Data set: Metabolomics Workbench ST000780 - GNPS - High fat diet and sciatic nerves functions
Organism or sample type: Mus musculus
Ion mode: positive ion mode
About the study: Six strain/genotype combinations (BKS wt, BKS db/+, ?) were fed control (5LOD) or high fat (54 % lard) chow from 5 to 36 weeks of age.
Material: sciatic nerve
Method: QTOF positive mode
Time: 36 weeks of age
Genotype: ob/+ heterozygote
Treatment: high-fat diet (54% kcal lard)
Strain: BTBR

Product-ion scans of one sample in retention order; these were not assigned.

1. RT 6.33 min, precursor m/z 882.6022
strong (>30%): 605.5477 882.5948
medium (5-30%): 184.0723 865.5756

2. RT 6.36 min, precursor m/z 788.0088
strong (>30%): 184.0723 603.5302
medium (5-30%): 711.5635 729.6080
weak (<5%): 265.2528 711.5974

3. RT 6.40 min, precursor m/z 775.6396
strong (>30%): 717.5864
medium (5-30%): 184.0736 775.6328

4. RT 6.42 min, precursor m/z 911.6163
strong (>30%): 717.5872
medium (5-30%): 184.0738 911.6130

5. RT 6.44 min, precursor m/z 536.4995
strong (>30%): 262.2525 518.4894
medium (5-30%): 250.2509 280.2646 500.4771 536.4966

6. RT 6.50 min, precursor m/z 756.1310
strong (>30%): 184.0733 184.0940 572.4702 696.4549 697.4728
medium (5-30%): 124.9978 185.0777 262.2435 262.2598 478.3047 550.4855 550.5045 571.4609 576.5143 576.5397 582.5432 614.5152 732.5536 734.5676 735.5406 738.5652 753.5764
weak (<5%): 754.5444

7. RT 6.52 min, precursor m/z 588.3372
strong (>30%): 428.2493
medium (5-30%): 179.0002 195.0415 224.9975 248.0627 427.2526 472.2222 553.4836 554.3317 570.3466

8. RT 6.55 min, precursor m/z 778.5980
strong (>30%): 720.5492
medium (5-30%): 184.0734 593.5435 605.5452 637.5144 760.6082

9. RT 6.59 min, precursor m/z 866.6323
strong (>30%): 808.5805
medium (5-30%): 184.0734 681.5765

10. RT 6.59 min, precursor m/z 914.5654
strong (>30%): 720.5500 782.6456 800.6554 880.6093
medium (5-30%): 184.0728 602.5836 620.5950 914.5788
weak (<5%): 862.6031 897.6345

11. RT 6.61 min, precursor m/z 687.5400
strong (>30%): 687.5397
medium (5-30%): 59.0632 499.4268 611.4803 629.4860
weak (<5%): 422.3956 629.5154 678.9093 685.3127

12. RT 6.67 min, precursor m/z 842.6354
strong (>30%): 784.5806
medium (5-30%): 184.0734 657.5757 842.6266

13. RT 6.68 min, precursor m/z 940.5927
strong (>30%): 746.5645
medium (5-30%): 184.0730 940.5912

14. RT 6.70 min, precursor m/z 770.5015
strong (>30%): 770.5026
medium (5-30%): 590.5414 727.4606 752.5985
weak (<5%): 184.0731 262.0481 264.2671 487.2075 560.5349 572.5393 574.5527 586.4971 601.5118 601.5400 608.5602 629.4607 629.4818 629.5031 629.5362 647.4940 711.4803 711.5049

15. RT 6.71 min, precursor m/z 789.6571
strong (>30%): 731.6002
medium (5-30%): 184.0729
weak (<5%): 604.5374

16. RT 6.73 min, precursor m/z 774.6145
strong (>30%): 385.2731 390.2757
medium (5-30%): 339.2889 508.2802 633.5201

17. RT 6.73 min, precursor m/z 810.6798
strong (>30%): 184.0732 630.6156 792.6655
medium (5-30%): 262.0494 264.2685 612.6075
weak (<5%): 648.6263

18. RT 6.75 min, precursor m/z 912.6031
strong (>30%): 718.5707
medium (5-30%): 184.0730 832.6567 912.5994

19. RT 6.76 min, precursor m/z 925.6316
strong (>30%): 731.6012 793.6690
medium (5-30%): 184.0731 631.6197 811.6786 891.6302 925.6270
weak (<5%): 355.0680

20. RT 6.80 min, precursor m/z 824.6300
strong (>30%): 766.5718
medium (5-30%): 184.0728 725.5244 764.4781 824.6244

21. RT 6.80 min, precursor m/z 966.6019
strong (>30%): 772.5797 966.6070
medium (5-30%): 184.0731

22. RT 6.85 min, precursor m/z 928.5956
strong (>30%): 734.5661
medium (5-30%): 184.0733 796.6627 814.6863 894.6417 928.5914

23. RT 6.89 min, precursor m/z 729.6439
strong (>30%): 549.5410 711.5915
medium (5-30%): 264.2692 265.2725 531.5301 548.5361 567.5518

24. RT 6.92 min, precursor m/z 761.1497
strong (>30%): 184.0735
medium (5-30%): 125.0005 185.0761

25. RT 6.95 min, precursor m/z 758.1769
strong (>30%): 184.0715 560.5374 578.5492 740.5994
medium (5-30%): 264.2675 339.2903 548.5343 755.5974 756.5494
weak (<5%): 250.2513 739.6119

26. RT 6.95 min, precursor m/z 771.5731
strong (>30%): 736.6070 760.5773
medium (5-30%): 184.0723 262.2512 574.5538 591.5525 599.4937 630.5377 723.4915 753.6072 754.6141 761.5848
weak (<5%): 573.5373

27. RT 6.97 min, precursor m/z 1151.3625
strong (>30%): 760.5800 782.5615 1151.3545
medium (5-30%): 184.0716 723.4869 761.5869 783.5628 1140.3683
weak (<5%): 1140.0322

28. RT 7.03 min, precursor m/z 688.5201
strong (>30%): 688.5225
medium (5-30%): 299.2578 311.2580 325.2737 364.2604 378.2768 547.5054
weak (<5%): 266.2820 279.2676 293.2811 313.2735 376.2593 390.2734 434.2697 448.2804 670.5146

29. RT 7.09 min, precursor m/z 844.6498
strong (>30%): 659.5941 786.5963
medium (5-30%): 184.0732

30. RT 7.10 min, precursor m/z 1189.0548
strong (>30%): 1183.3813 1183.7104
medium (5-30%): 289.1495 614.3283 760.5803 937.1039 937.6089 993.6395 1050.7009 1087.3309 1087.6826 1120.3622 1120.6888 1123.7153 1139.3706 1173.2598 1177.6927 1178.0419 1189.0601
weak (<5%): 588.3066 810.5909 994.1475 1050.1746 1050.1992 1173.7633

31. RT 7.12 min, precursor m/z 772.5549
strong (>30%): 184.0728 592.5642 610.5782 631.5537 754.6211
medium (5-30%): 264.2673 339.2866 341.3052 562.5480 574.5540 575.5557 603.5304 627.5405 629.5443 630.5621 723.5015 737.6085 755.6272 760.5818 761.5803 762.5793
weak (<5%): 724.4890 762.6046

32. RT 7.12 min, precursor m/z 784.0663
strong (>30%): 184.0735 578.5218 600.4958 724.4935 761.5864 766.6195
medium (5-30%): 146.9837 185.0741 343.1994 479.1932 577.4991 578.5494 586.5565 600.5137 601.4969 601.5276 604.5579 625.5209 723.4921 725.5009 749.5008 760.5792 762.5161 762.6011 765.6192 781.0534 781.0929 782.5477

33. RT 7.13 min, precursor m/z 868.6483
strong (>30%): 810.5983
medium (5-30%): 184.0736 683.5964 868.6354

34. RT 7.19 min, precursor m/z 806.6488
strong (>30%): 626.5840 788.6356 806.6415
medium (5-30%): 184.0744 262.2526 264.2677 608.5728 644.5945 748.5816

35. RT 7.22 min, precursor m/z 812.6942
strong (>30%): 184.0734 632.6298 794.6794
medium (5-30%): 185.0762 264.2682 614.6167
weak (<5%): 650.6387

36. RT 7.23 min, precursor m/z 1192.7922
strong (>30%): 1192.7921
medium (5-30%): 259.1682 534.5213 552.5334 1007.5835 1063.6401 1119.7064 1175.7668
weak (<5%): 264.2689 535.5253 536.5239 553.5370 554.5372 841.5258 897.5784 899.5903 951.5220 1045.6429 1101.6954

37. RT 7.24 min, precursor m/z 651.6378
strong (>30%): 264.2677 534.5203 552.5331
medium (5-30%): 282.2765 516.5078 651.6379

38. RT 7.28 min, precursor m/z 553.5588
strong (>30%): 264.2683 265.2713 535.5258
medium (5-30%): 282.2785 283.2824 517.5125
weak (<5%): 252.2681

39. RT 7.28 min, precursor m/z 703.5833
strong (>30%): 339.2885 340.2922 364.2597 365.2641 562.5246
medium (5-30%): 279.2675 280.2712 311.2571 312.2610 313.2724 314.2760 391.2784 462.2972 463.2988 685.5329
weak (<5%): 266.2834 390.2744 561.5211

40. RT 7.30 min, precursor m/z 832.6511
strong (>30%): 774.5980 832.6400
medium (5-30%): 184.0728 647.5931

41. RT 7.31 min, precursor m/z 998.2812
strong (>30%): 998.2850
medium (5-30%): 281.0539 355.0707 371.0981 429.0845 445.1158 963.2458
weak (<5%): 207.0312 223.0569 266.9954 285.0027 295.1033 297.0902 339.2961 341.0102 415.0328 445.1447 503.1097 519.1284 519.1525 593.1496 774.5778 774.6116 963.1896 963.2886 995.0715

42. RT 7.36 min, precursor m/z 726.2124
strong (>30%): 339.2867 388.2596 585.5128
medium (5-30%): 247.2386 265.2692 392.2919 585.5413 683.4977

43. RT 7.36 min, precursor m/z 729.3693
strong (>30%): 339.2875 340.2913 390.2747 391.2785 588.5396
medium (5-30%): 292.2987 462.2958 463.2991 587.5372 711.5475
weak (<5%): 293.3020 305.2822 306.2858 727.2207

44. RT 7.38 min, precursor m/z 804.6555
strong (>30%): 746.6013
medium (5-30%): 184.0721
weak (<5%): 417.3351

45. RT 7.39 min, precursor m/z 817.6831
strong (>30%): 759.6331 782.6367 800.6469 817.6881
medium (5-30%): 184.0727 602.5776 620.5837 741.6271
weak (<5%): 601.5754 619.5854

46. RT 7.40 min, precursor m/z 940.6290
strong (>30%): 746.6008
medium (5-30%): 184.0723 940.6250

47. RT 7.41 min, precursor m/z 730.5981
strong (>30%): 339.2890 340.2931 341.2960 390.2763 391.2801 392.2834 589.5474
medium (5-30%): 338.2778 463.2998 464.3030 587.5341 588.5411 712.5509

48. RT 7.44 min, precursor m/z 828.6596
strong (>30%): 770.6013
medium (5-30%): 184.0737 729.5595 768.5079 810.6691 828.6609

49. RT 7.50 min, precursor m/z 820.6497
strong (>30%): 762.5963
medium (5-30%): 184.0742 820.6386

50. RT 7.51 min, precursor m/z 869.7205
strong (>30%): 811.6651
medium (5-30%): 184.0742 661.6121 869.7208
weak (<5%): 684.5977

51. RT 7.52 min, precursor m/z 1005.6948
strong (>30%): 811.6638
medium (5-30%): 184.0742 1005.6909
